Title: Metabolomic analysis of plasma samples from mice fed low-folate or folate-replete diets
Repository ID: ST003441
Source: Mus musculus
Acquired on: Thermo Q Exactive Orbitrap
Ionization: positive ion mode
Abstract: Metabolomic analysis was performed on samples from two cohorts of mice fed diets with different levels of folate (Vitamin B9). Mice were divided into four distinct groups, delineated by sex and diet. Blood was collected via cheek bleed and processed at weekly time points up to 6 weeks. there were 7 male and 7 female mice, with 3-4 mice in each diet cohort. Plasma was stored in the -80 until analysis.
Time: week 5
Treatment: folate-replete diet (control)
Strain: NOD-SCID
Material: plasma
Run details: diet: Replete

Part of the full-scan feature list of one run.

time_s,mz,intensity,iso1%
220,154.098,6.8e4,-
220,421.200,5.8e4,-
220,838.627,5.8e4,-
222,212.087,3.8e5,-
222,377.145,1.5e5,-
222,468.235,1.0e5,-
222,100.039,7.3e4,-
222,170.081,6.8e4,-
222,71.085,6.6e4,-
222,903.739,6.4e4,-
223,85.028,9.2e4,-
223,920.768,9.2e4,-
223,132.102,6.4e4,-
223,254.140,5.4e4,-
224,877.802,2.5e5,-
224,848.768,2.4e5,-
224,84.508,1.4e5,-
224,666.618,8.8e4,-
224,881.753,8.4e4,-
224,746.604,7.7e4,-
224,120.056,6.3e4,-
224,315.253,6.3e4,-
224,159.113,6.1e4,-
224,227.139,5.9e4,-
225,118.123,3.0e5,-
225,212.110,1.4e5,-
225,141.066,1.2e5,-
225,240.102,9.5e4,-
225,123.040,6.5e4,-
225,246.134,5.1e4,-
226,193.159,9.8e4,-
226,212.033,7.9e4,-
226,169.097,7.2e4,-
228,120.081,6.4e4,-
228,110.060,6.2e4,-
228,117.066,5.8e4,-
228,925.802,5.6e4,-
229,353.207,1.6e5,-
229,212.175,1.5e5,-
229,135.143,1.4e5,-
229,138.103,8.7e4,-
229,84.056,8.7e4,-
229,199.097,5.9e4,-
229,733.556,5.6e4,-
229,185.077,5.5e4,-
230,150.113,2.7e5,-
230,124.039,2.2e5,-
230,151.062,1.4e5,-
230,401.247,1.1e5,-
230,312.130,7.8e4,-
230,244.119,7.3e4,-
230,322.910,7.0e4,-
230,838.558,6.0e4,-
231,896.768,2.8e5,-
231,212.081,1.5e5,-
231,86.951,9.0e4,-
231,879.738,8.8e4,66
231,90.066,8.6e4,-
231,895.756,7.2e4,-
231,421.200,6.6e4,-
231,462.147,6.2e4,-
231,87.175,6.0e4,-
231,235.169,5.8e4,-
231,135.081,5.5e4,-
231,152.107,5.3e4,-
231,318.300,5.2e4,-
232,212.106,2.9e5,-
232,139.076,7.5e4,-
232,182.118,6.7e4,-
232,926.814,5.2e4,-
234,421.173,5.8e4,-
235,143.154,1.0e5,-
235,209.102,9.6e4,-
235,195.088,6.7e4,-
236,257.149,3.6e5,-
236,901.803,2.1e5,-
236,120.066,1.1e5,-
236,155.082,7.4e4,-
236,84.620,7.2e4,-
236,89.618,6.8e4,-
236,95.086,6.2e4,-
236,244.133,5.5e4,-
237,84.508,1.3e5,-
237,71.086,7.3e4,-
237,212.075,7.2e4,-
237,406.203,6.7e4,-
237,702.562,5.7e4,-
238,188.071,1.3e5,-
238,165.102,8.1e4,-
238,144.102,7.4e4,-
238,421.322,6.3e4,-
238,295.166,5.4e4,-
240,137.046,2.5e5,-
240,314.180,6.9e4,-
241,135.096,2.3e5,-
241,878.807,1.1e5,-
241,430.380,8.6e4,-
241,160.076,8.5e4,-
241,254.102,8.3e4,-
241,121.028,8.0e4,-
241,142.098,8.0e4,-
241,253.093,8.0e4,-
241,177.055,6.2e4,-
242,874.783,5.5e5,-
242,206.081,5.1e5,-
242,212.087,3.8e5,-
242,169.061,2.6e5,-
242,873.772,2.5e5,-
242,902.814,2.2e5,-
242,690.617,2.0e5,-
242,231.134,1.6e5,-
242,84.508,1.4e5,-
242,396.916,1.4e5,-
242,250.988,1.4e5,-
242,156.102,1.2e5,-
242,273.954,1.1e5,-
242,133.052,1.1e5,-
242,871.756,8.8e4,-
242,140.071,7.5e4,-
242,188.165,7.4e4,-
242,86.951,7.3e4,-
242,165.055,7.3e4,-
242,268.104,6.2e4,-
242,396.168,6.0e4,-
242,130.032,5.9e4,-
242,240.123,5.8e4,-
243,257.981,4.3e5,-
243,193.134,3.4e5,-
243,900.799,3.2e5,-
243,103.087,2.8e5,-
243,74.060,2.1e5,-
243,137.082,1.6e5,-
243,172.072,1.4e5,-
243,127.087,7.8e4,-
243,243.134,6.9e4,-
243,91.054,6.5e4,-
243,112.076,6.4e4,-
243,142.123,6.1e4,-
243,733.556,5.4e4,-
244,876.798,4.3e5,-
244,197.129,1.1e5,-
244,904.827,9.0e4,-
244,924.798,8.9e4,-
244,228.123,8.0e4,-
244,168.102,7.6e4,-
244,135.116,7.2e4,-
244,133.101,7.0e4,-
244,181.097,5.9e4,-
244,192.138,5.7e4,-
244,735.513,5.5e4,-
244,837.547,5.3e4,-
245,182.081,1.6e5,-
245,318.938,1.2e5,-
245,922.784,1.1e5,62
245,243.149,9.3e4,-
245,227.103,7.9e4,-
245,255.134,7.5e4,-
245,174.113,5.6e4,-
247,261.145,8.6e4,-
247,313.983,6.6e4,-
247,553.930,6.2e4,-
248,136.076,3.9e5,-
248,178.086,1.6e5,-
248,257.113,1.4e5,-
248,469.069,8.0e4,-
248,203.184,6.5e4,-
248,148.097,5.6e4,-
249,224.092,3.6e5,14
249,875.787,3.3e5,-
249,262.201,1.9e5,-
249,212.109,1.3e5,-
249,169.086,6.9e4,-
249,838.627,6.9e4,-
249,166.117,6.3e4,-
249,173.081,5.9e4,-
249,151.123,5.7e4,-
250,244.119,6.9e4,-
250,406.203,6.7e4,-
250,290.135,6.6e4,-
250,227.139,6.6e4,-
250,768.552,6.5e4,-
251,130.050,5.7e5,-
251,246.074,9.3e4,-
251,181.122,6.1e4,-
251,428.275,5.8e4,-
253,188.038,6.7e4,-
253,788.670,6.1e4,-
253,796.583,5.5e4,-
254,212.015,1.5e5,-
254,125.096,7.8e4,-
254,190.117,5.7e4,-
254,258.153,5.1e4,-
255,212.081,1.6e5,-
255,391.960,1.3e5,-
255,812.672,8.3e4,-
255,147.102,6.9e4,-
255,212.033,6.8e4,-
255,275.164,5.9e4,-
256,816.700,6.3e4,-
256,111.117,6.3e4,-
